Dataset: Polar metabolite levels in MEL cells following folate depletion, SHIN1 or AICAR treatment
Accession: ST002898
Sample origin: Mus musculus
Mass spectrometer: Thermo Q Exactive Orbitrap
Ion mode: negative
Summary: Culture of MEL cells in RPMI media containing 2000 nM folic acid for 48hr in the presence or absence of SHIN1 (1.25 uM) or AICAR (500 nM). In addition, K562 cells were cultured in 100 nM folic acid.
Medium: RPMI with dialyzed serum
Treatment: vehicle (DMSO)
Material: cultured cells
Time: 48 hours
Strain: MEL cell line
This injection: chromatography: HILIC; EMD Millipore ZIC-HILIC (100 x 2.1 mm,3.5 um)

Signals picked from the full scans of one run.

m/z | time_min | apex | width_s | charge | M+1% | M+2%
925.099 | 4.91 | 1.3e5 | 9 | - | - | -
392.051 | 4.91 | 1.2e5 | 17 | - | - | -
820.573 | 4.91 | 1.0e5 | 47 | - | - | -
433.041 | 4.91 | 8.9e4 | 11 | - | - | -
205.054 | 4.91 | 8.6e4 | 29 | - | - | -
402.981 | 4.91 | 7.8e4 | 19 | - | - | -
168.954 | 4.91 | 6.7e4 | 16 | - | - | -
493.096 | 4.91 | 6.3e4 | 13 | - | - | -
332.030 | 4.91 | 6.1e4 | 23 | - | - | -
133.040 | 4.93 | 2.2e5 | 14 | - | - | -
119.035 | 4.93 | 2.0e5 | 34 | - | - | -
156.075 | 4.93 | 2.0e5 | 16 | - | - | -
549.089 | 4.93 | 1.8e5 | 19 | - | - | -
213.051 | 4.93 | 9.3e4 | 59 | - | - | -
507.079 | 4.93 | 8.7e4 | 19 | - | - | -
145.031 | 4.93 | 6.9e4 | 29 | - | - | -
174.040 | 4.95 | 5.8e5 | 33 | - | - | -
253.019 | 4.95 | 3.3e5 | 23 | - | - | -
333.046 | 4.95 | 2.7e5 | 27 | - | - | -
409.043 | 4.95 | 1.8e5 | 20 | - | - | -
546.090 | 4.95 | 1.8e5 | 20 | - | - | -
363.104 | 4.95 | 1.0e5 | 59 | - | - | -
541.104 | 4.95 | 8.9e4 | 20 | - | - | -
535.073 | 4.95 | 8.0e4 | 21 | - | - | -
412.072 | 4.95 | 7.8e4 | 36 | - | - | -
490.100 | 4.95 | 7.6e4 | 19 | - | - | -
252.022 | 4.95 | 7.1e4 | 24 | - | - | -
172.001 | 4.98 | 1.5e5 | 24 | - | - | -
563.137 | 4.98 | 1.1e5 | 16 | - | - | -
411.067 | 4.98 | 1.0e5 | 20 | - | - | -
158.009 | 4.98 | 9.0e4 | 40 | - | - | -
184.061 | 4.98 | 6.1e4 | 16 | - | - | -
953.092 | 4.98 | 6.1e4 | 13 | - | - | -
253.046 | 4.98 | 6.0e4 | 42 | - | - | -
139.015 | 5.00 | 1.5e5 | 16 | - | - | -
377.072 | 5.00 | 1.0e5 | 34 | - | - | -
420.059 | 5.00 | 8.7e4 | 21 | - | - | -
344.062 | 5.00 | 7.3e4 | 53 | - | - | -
821.577 | 5.00 | 7.1e4 | 27 | - | - | -
273.072 | 5.03 | 2.4e5 | 56 | - | - | -
